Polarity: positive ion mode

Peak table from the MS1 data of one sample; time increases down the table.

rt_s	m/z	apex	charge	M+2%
167	278.136	5.9e3	-	-
167	815.432	5.8e3	1	-
167	366.715	5.7e3	-	-
167	272.933	5.7e3	-	-
167	632.789	5.8e3	-	-
167	495.762	5.8e3	-	-
167	690.669	4.9e3	-	-
167	434.846	4.7e3	-	-
167	518.507	4.7e3	-	-
167	488.948	4.5e3	-	-
167	577.830	1.4e4	-	-
167	385.554	9.9e3	3	-
167	578.340	7.6e3	-	-
167	379.885	5.4e3	3	-
167	743.398	5.4e3	-	-
167	701.368	4.9e3	-	-
167	778.476	4.8e3	-	-
167	484.019	4.7e3	-	-
167	391.172	4.6e3	-	-
167	378.753	2.4e4	2	-
167	537.539	1.9e4	-	-
167	430.034	1.3e4	-	-
167	716.045	8.9e3	3	-
167	756.498	7.6e3	-	-
167	425.748	7.0e3	-	-
167	538.041	5.6e3	-	-
167	586.391	5.0e3	-	-
168	537.287	1.7e4	-	-
168	430.238	1.6e4	-	-
168	491.745	1.4e4	-	-
168	430.433	1.1e4	-	-
168	484.266	1.0e4	-	-
168	640.140	2.1e4	-	-
168	639.944	1.4e4	-	-
168	640.543	1.3e4	-	-
168	328.168	1.3e4	3	-
168	533.617	1.0e4	3	-
168	593.295	8.4e3	-	-
168	501.293	8.2e3	2	-
168	492.255	8.0e3	-	-
